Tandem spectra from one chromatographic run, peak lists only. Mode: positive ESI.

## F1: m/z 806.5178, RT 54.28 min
[241.1954,8] [370.1298,58] [371.2225,5] [535.5286,4] [547.5922,2] [549.6226,2] [588.3336,100] [589.4330,28] [621.6646,2] [746.7837,2] [747.8561,2] [788.1154,3] [788.9277,4] [789.7240,2]

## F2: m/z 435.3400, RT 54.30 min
[127.0696,18] [128.1591,29] [142.1108,17] [276.2597,24] [277.1729,17] [291.0846,29] [294.2722,27] [295.1641,52] [309.2284,22] [320.9099,31] [322.9759,86] [324.3563,19] [379.2802,17] [417.3110,100]

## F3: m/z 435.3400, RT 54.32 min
[127.1714,22] [128.1578,20] [141.0917,25] [277.1989,24] [290.2162,19] [291.1686,20] [294.2663,40] [295.0766,43] [309.2354,36] [320.8844,17] [323.0819,45] [325.1684,17] [417.3042,100] [418.2216,27]

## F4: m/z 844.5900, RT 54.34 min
[521.6527,12] [547.5659,16] [573.5341,18] [587.7019,13] [588.5377,21] [659.6022,22] [679.0997,13] [714.4459,24] [800.5408,23] [809.1570,30] [813.5349,30] [814.5701,14] [827.0844,100] [827.9066,70]

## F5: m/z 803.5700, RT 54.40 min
[203.1626,8] [219.1337,100] [220.1339,77] [221.1670,20] [505.3119,9] [719.2407,9] [730.4388,33] [745.6702,9] [759.4119,12] [761.1644,8] [768.5120,13] [773.2983,8] [785.6448,65] [786.5804,42]

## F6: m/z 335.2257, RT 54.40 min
[95.0866,66] [109.1018,37] [149.0255,51] [178.9511,24] [223.0530,45] [243.1767,100] [271.2073,49] [279.1171,77] [295.1475,56] [311.2861,33] [326.9881,29]

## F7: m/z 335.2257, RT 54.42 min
[149.1379,26] [195.1507,36] [223.2046,20] [233.1395,38] [243.2311,59] [271.2233,26] [277.0125,15] [279.2153,68] [289.3184,16] [293.2772,14] [299.2467,22] [306.3357,16] [317.3709,100] [318.3353,31]

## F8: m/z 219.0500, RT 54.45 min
[95.0502,9] [105.0458,11] [141.0019,75] [203.1449,1] [219.0496,100]

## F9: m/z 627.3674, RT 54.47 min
[138.1508,7] [179.8635,7] [203.1235,7] [252.0461,7] [257.8052,7] [264.2703,14] [353.0461,9] [366.8879,35] [374.8594,13] [423.1673,7] [432.9688,7] [450.9825,100] [451.9855,11] [540.8947,11]

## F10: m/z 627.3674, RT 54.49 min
[195.0696,51] [264.3008,20] [341.3523,100] [447.6748,33] [541.0026,18] [563.5999,17] [564.3923,22] [571.3837,25] [585.0350,34] [591.4546,21] [598.4054,15] [608.9313,25] [609.5948,80] [610.4552,54]

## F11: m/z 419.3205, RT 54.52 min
[85.1088,22] [127.1218,63] [141.1284,8] [149.0067,24] [261.1152,14] [274.0361,4] [275.1354,100] [279.2930,2] [287.7390,1] [289.1820,22] [293.1770,19] [307.2770,3] [369.4433,1] [401.4068,4]

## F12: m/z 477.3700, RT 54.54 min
[217.2520,6] [225.0209,19] [235.0986,7] [253.2876,6] [289.1403,9] [319.3058,9] [365.3048,11] [431.4943,18] [432.4701,70] [439.4126,7] [441.4431,10] [459.4653,100] [460.2895,45] [468.8692,14]

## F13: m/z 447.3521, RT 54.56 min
[85.1005,19] [99.0765,18] [141.0839,57] [148.9735,8] [286.1733,2] [289.0660,100] [290.0890,2] [307.2236,38] [387.3220,3] [389.1917,2] [402.1459,2] [429.3760,10] [430.3611,4] [431.1969,12]

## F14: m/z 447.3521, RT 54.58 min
[85.1151,24] [99.0834,14] [141.0677,88] [148.9940,9] [167.1255,2] [195.1322,3] [289.1138,100] [289.8851,2] [307.1352,43] [335.2025,4] [428.6999,4] [429.4604,10] [430.4727,4] [431.2888,7]

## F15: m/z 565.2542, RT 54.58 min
[215.1454,62] [223.0542,66] [271.2084,76] [279.1172,77] [282.2822,92] [299.3087,46] [309.3291,22] [310.3135,74] [327.3397,42] [335.1805,54] [377.0941,26] [453.1277,53] [509.1902,100] [565.2542,99]

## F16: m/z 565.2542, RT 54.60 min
[215.1089,4] [241.2557,3] [271.2279,7] [279.1516,4] [281.2991,11] [282.2886,3] [299.3290,2] [309.3257,15] [327.3588,4] [335.1725,17] [453.1265,7] [509.1731,100] [547.4082,9] [548.3328,6]

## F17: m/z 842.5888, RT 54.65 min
[558.3267,27] [587.7054,34] [711.4237,42] [757.6650,34] [766.2454,30] [782.4624,72] [787.0746,43] [797.6654,28] [806.8514,69] [808.2435,30] [812.2778,27] [823.8253,100] [824.9132,68] [825.8632,68]

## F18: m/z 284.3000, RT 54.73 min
[102.1101,9] [130.1602,10] [142.1486,12] [158.1317,58] [172.1692,8] [186.2180,11] [223.1445,21] [224.1598,23] [228.2789,10] [239.1679,26] [248.3138,18] [256.2828,100] [266.2631,90] [267.2585,100]

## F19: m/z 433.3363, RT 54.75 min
[83.1190,4] [85.1047,59] [99.0743,21] [127.0685,100] [141.0859,93] [148.9744,15] [167.1534,2] [273.9484,9] [275.1187,88] [289.1708,74] [293.1422,76] [307.1804,47] [320.9602,4] [323.0602,6]

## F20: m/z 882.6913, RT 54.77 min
[577.4823,72] [600.0052,33] [600.7296,75] [627.5999,54] [644.2990,34] [778.7931,44] [797.3386,73] [798.0815,52] [821.4683,43] [822.7284,52] [847.5593,44] [864.5546,100] [865.6414,39] [874.0178,49]

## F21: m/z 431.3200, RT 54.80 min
[98.9853,100] [125.1338,34] [149.0249,61] [149.0477,4] [208.9554,42] [210.9526,18] [269.8020,3] [311.2986,13] [312.3009,7] [320.9223,11] [343.0203,4] [361.0305,18] [381.3509,3] [413.0814,46]

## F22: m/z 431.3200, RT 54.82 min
[85.0867,23] [125.0251,100] [141.0905,56] [273.0952,54] [289.2385,64] [291.1985,21] [307.1551,87] [312.3235,16] [318.9586,19] [320.9526,49] [343.0581,17] [375.1882,16] [413.2559,64] [414.2723,15]

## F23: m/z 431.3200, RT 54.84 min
[85.1189,11] [125.0639,100] [141.0879,36] [273.0559,45] [275.1943,12] [289.1545,61] [307.2163,45] [311.3102,19] [318.9335,41] [320.9676,68] [343.0693,16] [375.1966,14] [413.1703,48] [414.2527,17]

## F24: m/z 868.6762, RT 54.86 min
[566.6971,35] [586.7792,58] [599.4441,38] [613.0022,55] [614.8535,41] [644.4639,38] [660.6129,47] [681.4675,36] [724.4873,63] [754.6079,40] [810.6272,100] [826.4072,39] [832.6652,57] [850.6288,56]

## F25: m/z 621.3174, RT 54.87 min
[159.0822,4] [213.1659,4] [215.1454,11] [223.0542,13] [243.1770,4] [271.2086,21] [279.1173,21] [335.1805,14] [377.0956,3] [433.1586,22] [453.1277,15] [509.1904,42] [565.2542,6] [621.3165,100]

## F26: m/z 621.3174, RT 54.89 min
[159.0425,1] [215.0874,3] [223.0806,1] [241.1562,7] [243.1556,2] [271.1849,14] [279.0990,6] [335.1678,19] [377.0790,2] [433.1643,12] [453.1944,5] [509.2045,45] [565.2371,100] [566.0308,4]

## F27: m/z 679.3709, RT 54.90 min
[359.3344,13] [373.3625,86] [406.3720,14] [423.3406,14] [450.2331,16] [464.6780,26] [489.7683,11] [598.3834,15] [619.5095,26] [621.6951,11] [661.4636,100] [662.6321,66] [663.3606,25] [668.0109,29]

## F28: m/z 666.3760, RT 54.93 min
[147.1182,3] [215.1453,6] [223.0542,17] [241.0652,3] [271.2086,12] [279.1173,23] [297.1282,3] [335.1806,9] [377.0966,4] [433.1587,27] [453.1279,21] [509.1904,56] [565.2549,7] [621.3168,100]

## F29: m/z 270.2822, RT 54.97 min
[57.0849,3] [71.0919,4] [143.0284,5] [144.1512,4] [153.0482,3] [158.1242,100] [159.1189,3] [172.1992,7] [210.1984,4] [214.1994,5] [224.1682,3] [242.0162,4] [252.1648,51] [253.1765,15]

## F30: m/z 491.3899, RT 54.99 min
[220.0288,12] [226.2597,9] [229.0963,8] [277.0930,9] [325.3263,14] [403.3921,14] [406.3682,13] [423.3539,9] [431.5167,26] [446.2541,45] [452.9698,13] [455.2285,12] [473.5643,100] [474.4663,12]

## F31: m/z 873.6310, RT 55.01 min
[309.2375,6] [428.8311,4] [441.3537,92] [455.4345,100] [601.6448,6] [632.0840,4] [744.7837,6] [769.7423,4] [788.3838,5] [789.4819,7] [813.8083,8] [841.8008,6] [855.8490,21] [856.6625,14]

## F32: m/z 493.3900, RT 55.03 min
[349.2592,7] [391.4492,7] [403.4136,12] [419.3694,9] [420.4341,7] [421.5159,36] [433.3938,19] [434.3745,13] [447.4288,14] [448.3467,100] [449.4281,7] [457.4768,15] [475.4397,87] [484.0894,7]

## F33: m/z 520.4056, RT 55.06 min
[155.1298,3] [157.1413,3] [264.3255,7] [433.4825,47] [435.2592,3] [443.4257,3] [457.2426,6] [461.5513,5] [475.5004,15] [484.4122,10] [490.2397,9] [502.5245,32] [503.5005,100] [511.8299,12]

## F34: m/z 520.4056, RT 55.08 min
[264.2217,7] [266.3217,4] [386.3311,4] [433.3547,41] [461.3833,6] [474.7234,9] [475.5196,15] [476.3881,4] [477.2992,4] [478.5197,4] [501.7627,10] [502.4508,44] [503.4120,100] [512.0297,12]

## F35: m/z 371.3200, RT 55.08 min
[116.9692,15] [118.9848,2] [159.0165,3] [161.0323,2] [184.8573,1] [192.8994,2] [195.0380,100] [252.9574,1] [268.9524,8] [285.0124,2] [310.9997,9] [329.0107,10] [353.0472,3] [355.0731,2]

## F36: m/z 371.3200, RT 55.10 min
[111.1013,5] [128.9972,32] [146.9680,21] [195.0626,9] [203.1601,2] [241.1246,21] [259.1532,100] [295.0432,8] [310.9848,7] [328.9990,61] [329.9944,6] [353.1841,18] [354.2672,5] [355.1155,68]

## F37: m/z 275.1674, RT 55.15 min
[105.0464,12] [107.0643,8] [149.1685,6] [151.1692,7] [163.0836,8] [201.1596,13] [204.9911,7] [207.1006,7] [217.2543,6] [229.1857,15] [239.1866,6] [257.2880,100] [258.1848,12] [272.2104,6]

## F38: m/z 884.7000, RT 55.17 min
[409.2106,14] [435.4129,14] [464.8760,32] [531.7592,24] [535.4573,14] [599.5117,16] [601.5205,29] [630.2850,14] [759.3811,19] [808.2915,17] [825.7987,14] [866.6055,100] [867.5648,80] [875.8086,25]

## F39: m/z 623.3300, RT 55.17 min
[117.0111,20] [147.0218,3] [147.1182,5] [215.0853,4] [323.1794,3] [353.1913,5] [361.1009,8] [378.0998,4] [387.1529,3] [417.1633,14] [433.1582,16] [434.1609,26] [435.1632,14] [623.3227,100]

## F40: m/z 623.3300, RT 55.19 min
[271.2599,4] [272.2434,4] [336.1715,3] [337.2075,4] [361.0824,15] [417.1195,100] [433.0584,6] [434.2238,8] [510.1749,7] [511.2104,15] [565.4727,4] [566.3596,14] [567.2632,54] [605.1723,3]

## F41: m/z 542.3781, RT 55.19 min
[90.1062,3] [148.1084,3] [214.9892,7] [230.9833,6] [241.0035,9] [243.0196,100] [253.0404,10] [255.0548,12] [259.0147,39] [271.0512,73] [284.2648,4] [511.4908,3]

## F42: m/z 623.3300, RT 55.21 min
[271.1730,3] [272.2939,4] [336.1798,3] [361.0837,13] [417.1071,100] [433.1807,6] [434.2979,6] [435.1477,6] [454.3556,3] [510.2441,6] [511.2078,15] [566.2597,17] [567.2551,48] [605.4972,4]

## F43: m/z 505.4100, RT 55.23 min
[179.1585,5] [282.9957,7] [285.1275,7] [403.3308,6] [413.2921,4] [433.3963,4] [441.4142,7] [445.3954,8] [460.2604,5] [469.5092,14] [487.4934,100] [488.3510,45] [489.1953,10] [496.9402,13]

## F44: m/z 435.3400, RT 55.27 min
[127.1146,94] [128.0630,68] [141.0726,84] [275.1022,32] [276.1307,94] [277.1234,88] [289.1171,31] [290.1308,95] [291.2030,100] [294.1613,30] [295.2731,62] [309.1896,52] [322.9760,53] [417.3879,57]

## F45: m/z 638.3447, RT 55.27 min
[101.1141,3] [113.8684,3] [127.1006,3] [133.0869,4] [191.8114,2] [249.0884,3] [345.2850,3] [393.0895,9] [394.0935,4] [525.1866,6] [526.1898,26] [581.2489,16] [582.2523,100]

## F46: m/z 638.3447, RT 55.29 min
[281.2340,2] [283.1763,3] [311.3034,2] [496.4759,2] [526.3674,5] [530.5811,2] [581.2487,20] [582.3090,100] [583.4923,3] [602.4648,2] [620.8380,18] [621.4536,63] [629.6487,2] [630.4731,1]

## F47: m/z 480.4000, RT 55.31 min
[246.1927,3] [260.2049,2] [368.3348,2] [417.3648,1] [433.1263,2] [434.3503,22] [435.3419,100] [436.3306,1] [449.5271,1] [451.3621,2] [462.3974,7] [463.3911,11] [471.1877,2] [472.1272,2]

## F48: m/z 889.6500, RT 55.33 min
[455.3491,44] [456.3420,100] [457.4002,48] [563.4083,3] [633.7140,3] [730.4166,2] [804.2957,3] [829.6677,7] [845.7225,2] [853.1914,4] [871.0208,7] [871.6305,13] [872.3461,8] [873.2415,3]

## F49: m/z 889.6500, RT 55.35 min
[444.5342,3] [455.3799,64] [456.3842,100] [457.4652,67] [582.7313,3] [696.4821,3] [762.6750,3] [804.2163,5] [804.8369,4] [832.5236,5] [851.0254,4] [853.8210,3] [871.9071,9] [872.8723,4]

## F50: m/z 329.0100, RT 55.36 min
[98.9852,100] [116.9692,3] [174.9938,17] [176.9909,7] [187.1134,2] [195.0380,14] [252.9998,2] [268.2662,15] [268.9534,2] [311.0025,1]

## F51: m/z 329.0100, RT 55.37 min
[174.9744,10] [176.9807,6] [195.0199,2] [245.0230,2] [250.9595,56] [252.9423,100] [253.8840,2] [255.2557,2] [268.2164,19] [269.1189,5] [287.2245,1] [311.0238,14] [312.1789,2] [320.2090,2]

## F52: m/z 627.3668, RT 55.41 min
[195.0927,72] [264.2590,23] [269.2638,16] [341.3028,100] [465.5482,18] [567.3375,19] [569.4612,16] [571.2704,22] [585.0558,29] [608.9086,29] [609.5797,92] [610.4917,55] [618.8495,16] [619.5729,20]

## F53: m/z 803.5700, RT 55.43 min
[219.1431,100] [220.2430,81] [221.1067,21] [371.2798,6] [432.9132,6] [617.6564,9] [730.4984,22] [745.6346,15] [767.8512,8] [768.6876,16] [772.1992,6] [785.0015,11] [785.7614,28] [786.5789,56]

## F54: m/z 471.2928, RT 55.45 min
[183.0802,11] [270.2758,50] [271.3108,95] [331.3253,12] [345.3332,12] [363.4067,39] [399.3597,22] [411.3364,12] [413.2774,14] [415.3180,12] [421.3513,9] [453.4345,100] [454.3155,23] [462.7237,19]

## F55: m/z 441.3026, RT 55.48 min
[171.0064,10] [185.1219,17] [239.2304,14] [301.0316,15] [315.1776,81] [316.2516,18] [325.1428,15] [367.3274,11] [381.3393,18] [395.3832,11] [405.4515,15] [423.4313,100] [424.3770,30] [432.7205,16]

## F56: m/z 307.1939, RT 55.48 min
[95.0868,4] [107.0863,3] [121.0298,18] [123.1191,5] [149.0249,100] [169.1215,3] [213.0565,9] [219.0007,3] [223.8888,6] [265.9712,12] [283.9830,5] [286.3568,3]

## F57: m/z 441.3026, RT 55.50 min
[217.2517,10] [299.0595,10] [301.3425,15] [315.2239,67] [316.2550,15] [329.3043,22] [365.2259,10] [367.1849,10] [369.2395,17] [380.8066,11] [383.3618,13] [405.3615,21] [423.3838,100] [424.3655,22]

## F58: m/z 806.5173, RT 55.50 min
[152.0083,5] [184.0753,9] [195.0384,1] [219.1766,4] [241.1588,3] [370.1776,19] [588.3473,14] [806.5157,100]

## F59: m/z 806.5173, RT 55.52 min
[184.2099,2] [241.1704,6] [370.1534,54] [371.1271,7] [521.3770,2] [535.5745,6] [563.4523,2] [588.3740,100] [589.3347,29] [747.6890,3] [749.0536,2] [762.2050,3] [788.4457,3] [789.6818,3]

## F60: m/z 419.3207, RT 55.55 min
[95.9804,2] [100.9287,2] [148.0909,2] [148.0969,2] [149.0249,100] [161.2093,2] [201.0008,2] [349.9223,2] [391.1403,2]

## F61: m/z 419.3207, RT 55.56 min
[85.0714,21] [99.1218,3] [113.1142,6] [127.0719,49] [141.0690,10] [148.9757,39] [261.0399,17] [275.0740,100] [279.1453,4] [289.0728,18] [293.1122,30] [307.2598,3] [369.4557,3] [401.4014,9]

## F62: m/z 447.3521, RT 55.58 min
[83.1191,4] [85.0851,29] [99.0890,20] [141.0991,79] [149.0363,8] [167.0305,6] [288.0241,6] [289.1290,100] [290.1860,3] [307.1958,67] [308.3429,3] [309.2207,4] [429.4738,15] [431.2671,4]

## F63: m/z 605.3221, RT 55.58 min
[159.0822,16] [193.0432,9] [213.1661,14] [215.1454,32] [223.0542,22] [241.0648,9] [243.1768,13] [271.2086,83] [279.1173,100] [297.1281,14] [335.1806,74] [343.0898,8] [493.1954,8] [605.3217,71]

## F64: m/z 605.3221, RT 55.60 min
[159.0280,5] [215.1071,10] [223.0208,9] [241.0949,12] [243.1308,7] [271.2086,45] [279.0884,43] [297.1830,17] [335.1755,100] [353.1892,5] [437.1151,5] [493.1726,25] [549.3201,63] [587.5881,4]

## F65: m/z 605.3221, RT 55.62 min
[159.0564,6] [215.2026,9] [223.0458,8] [241.0616,12] [243.1398,7] [271.2161,42] [279.0772,43] [297.1135,15] [335.1875,100] [343.2014,5] [353.1794,3] [437.1517,6] [493.2164,23] [549.2965,69]

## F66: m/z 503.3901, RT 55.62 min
[90.0601,10] [100.1218,8] [108.0455,100] [111.0078,9] [115.9834,8] [128.9454,9] [141.8858,8] [211.7884,9] [269.9172,8] [299.0606,11] [344.9786,10] [372.6707,10] [432.2396,9] [503.3887,40]

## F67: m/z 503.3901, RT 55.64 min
[213.1395,11] [281.1247,26] [282.9132,13] [309.3311,9] [411.3273,10] [415.4418,21] [442.7620,9] [445.3770,18] [447.3374,20] [468.4879,17] [485.3887,100] [486.4420,75] [487.4662,12] [494.5671,21]

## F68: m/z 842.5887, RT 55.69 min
[235.1325,17] [438.8706,19] [523.5701,17] [550.1628,23] [757.6823,33] [783.6129,33] [797.8483,18] [807.5428,45] [823.4508,20] [824.1571,18] [824.7758,100] [825.6670,86] [826.3835,35] [834.3558,20]

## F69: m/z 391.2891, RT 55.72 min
[71.1024,15] [85.1064,2] [113.1152,32] [149.0134,76] [167.0605,20] [233.1506,5] [247.1189,2] [251.0511,2] [261.1998,16] [275.2133,2] [279.1434,100] [289.1776,4] [373.3720,11] [374.1743,2]

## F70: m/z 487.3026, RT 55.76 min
[102.0993,2] [116.9698,4] [151.1095,2] [169.0465,2] [195.0384,4] [319.1128,14] [349.7238,2] [375.1758,100] [431.2383,12] [475.0242,4]

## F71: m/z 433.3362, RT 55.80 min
[85.1149,42] [127.0848,65] [141.1402,64] [148.9851,12] [155.1835,2] [261.1741,2] [275.0679,98] [289.1118,100] [293.1402,26] [307.1756,30]

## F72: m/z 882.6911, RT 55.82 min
[446.4099,26] [553.3069,29] [581.8877,23] [599.5970,30] [697.8544,56] [708.7604,25] [724.2714,52] [756.8398,27] [767.0062,30] [822.6998,23] [823.5059,26] [857.0768,25] [864.5641,79] [865.6573,100]

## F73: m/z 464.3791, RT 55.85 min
[264.3307,1] [334.3354,1] [401.1826,2] [404.3044,2] [406.2870,1] [415.3488,1] [417.4550,3] [419.2747,100] [419.8810,2] [420.7004,1] [446.4742,21] [447.4125,15] [455.1979,1] [456.3290,1]

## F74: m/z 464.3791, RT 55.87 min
[247.2675,1] [264.2968,2] [282.3473,1] [379.1937,1] [417.4210,5] [419.2617,100] [419.9923,2] [421.0740,1] [428.4099,1] [432.7234,1] [446.3582,12] [447.4049,17] [448.2791,2] [453.0529,2]

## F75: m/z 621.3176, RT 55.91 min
[147.1184,4] [159.0822,4] [215.1452,14] [223.0541,17] [243.1768,4] [271.2084,23] [279.1172,24] [335.1805,15] [377.0955,5] [433.1586,29] [453.1276,17] [509.1904,36] [565.2531,4] [621.3159,100]

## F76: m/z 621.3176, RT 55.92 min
[159.0921,2] [215.1077,4] [222.9985,1] [241.1724,8] [243.1704,2] [271.1893,16] [279.1344,5] [335.1709,19] [377.1055,1] [433.1923,13] [453.1347,5] [509.2283,44] [565.2854,100] [565.9465,4]

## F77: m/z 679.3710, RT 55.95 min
[184.1738,35] [365.4000,18] [399.4367,17] [433.2696,17] [489.5079,17] [595.6565,20] [605.5150,19] [621.5941,58] [643.5745,23] [649.8158,15] [661.1885,49] [661.9423,81] [662.5884,100] [670.5179,14]

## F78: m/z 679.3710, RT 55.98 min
[184.1329,31] [373.3585,20] [529.7469,20] [533.5201,12] [549.3664,12] [616.6733,14] [618.8130,14] [619.5208,15] [634.3999,14] [651.6458,11] [660.9218,33] [661.7596,100] [662.6584,97] [663.4921,13]

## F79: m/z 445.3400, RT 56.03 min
[81.1027,5] [125.1306,2] [139.0959,72] [141.0386,42] [148.9500,7] [167.0044,5] [287.0616,34] [289.0768,55] [305.1539,23] [306.2791,3] [307.2518,100] [321.2750,2] [427.3301,8] [429.1602,27]

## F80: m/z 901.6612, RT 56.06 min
[309.1912,38] [339.0381,36] [469.4497,83] [531.5747,36] [601.5043,44] [602.7137,100] [738.6312,34] [841.6655,64] [858.1096,53] [867.2157,62] [881.4198,43] [883.5214,43] [884.2473,80] [885.0850,38]

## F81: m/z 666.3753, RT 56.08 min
[147.1188,5] [215.1449,8] [223.0541,21] [244.9989,3] [271.2086,12] [279.1170,23] [335.1797,10] [377.0958,4] [397.0625,4] [433.1585,29] [453.1275,22] [509.1899,55] [565.2538,8] [621.3163,100]

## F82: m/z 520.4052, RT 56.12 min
[264.2270,10] [281.1270,4] [282.1622,6] [334.2358,5] [433.2750,44] [434.9115,5] [475.4401,6] [478.5251,5] [484.7766,4] [489.4047,4] [502.4901,50] [503.3753,100] [504.2595,7] [512.2697,4]

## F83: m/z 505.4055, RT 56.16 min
[121.1246,8] [277.2724,8] [281.0551,11] [419.3000,9] [433.3578,10] [446.4102,9] [459.5079,12] [469.5524,14] [471.9366,9] [473.2991,9] [487.5166,100] [488.3938,42] [489.2266,10] [497.1118,38]

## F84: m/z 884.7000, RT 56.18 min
[452.3845,20] [463.2138,24] [599.5978,19] [602.5743,25] [656.7625,18] [661.8654,21] [698.3365,19] [719.0432,16] [723.9431,16] [793.6301,18] [824.5710,14] [852.5466,27] [867.2560,100] [869.8917,18]

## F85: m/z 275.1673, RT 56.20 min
[121.1415,7] [135.1615,8] [159.1129,8] [161.1871,8] [163.1389,7] [191.2112,16] [205.2045,19] [215.1663,16] [229.2384,7] [233.2031,17] [239.1376,19] [247.1684,9] [257.2033,100] [257.9894,11]

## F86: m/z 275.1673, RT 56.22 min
[101.1308,3] [111.1262,3] [124.1054,3] [149.1088,10] [177.1003,3] [205.2499,8] [213.1745,6] [215.1104,11] [232.1244,4] [233.0954,3] [247.2206,14] [256.2254,6] [257.1752,100] [258.1356,14]

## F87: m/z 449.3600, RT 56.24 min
[141.0972,29] [142.1691,21] [143.1681,7] [150.0542,8] [168.0655,7] [289.1565,12] [290.1511,27] [291.2040,28] [307.1950,24] [308.1807,74] [309.1841,100] [403.4092,6] [431.4192,41] [432.2817,14]

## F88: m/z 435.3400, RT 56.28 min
[85.1008,50] [86.1141,28] [127.0892,75] [128.1682,39] [141.1121,63] [142.1136,53] [275.2132,31] [276.1375,88] [277.1451,88] [289.1575,32] [290.2017,96] [291.2215,100] [295.2287,34] [417.4578,56]

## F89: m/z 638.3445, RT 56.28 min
[252.1957,3] [283.2684,5] [337.0287,4] [345.1898,3] [350.0799,2] [393.0918,9] [394.0919,6] [470.1272,3] [525.1850,6] [526.1888,23] [564.4940,2] [581.2494,11] [582.2515,100] [592.9286,2]

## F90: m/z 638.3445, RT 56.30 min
[525.3715,2] [526.3538,4] [553.2463,2] [561.7568,2] [575.6161,3] [581.2225,13] [582.2643,100] [583.2974,5] [585.3801,3] [593.6866,3] [603.4998,4] [620.1118,8] [621.2903,47] [629.1491,3]

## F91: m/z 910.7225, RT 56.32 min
[471.0081,36] [485.3310,29] [609.5916,39] [626.3588,29] [640.5730,32] [650.7214,56] [680.5803,74] [691.3223,31] [794.9452,47] [813.1750,42] [845.6749,33] [849.3611,48] [871.1340,50] [893.0837,100]

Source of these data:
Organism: Mus musculus
Instrument: LTQ Orbitrap Velos
Preparation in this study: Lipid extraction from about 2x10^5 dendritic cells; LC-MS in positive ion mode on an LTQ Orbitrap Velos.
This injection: method: lipidomics, positive mode, LTQ Orbitrap Velos; time: 8 h; treatment: West Nile virus wild type (WNV-NY); material: dendritic cells
Study: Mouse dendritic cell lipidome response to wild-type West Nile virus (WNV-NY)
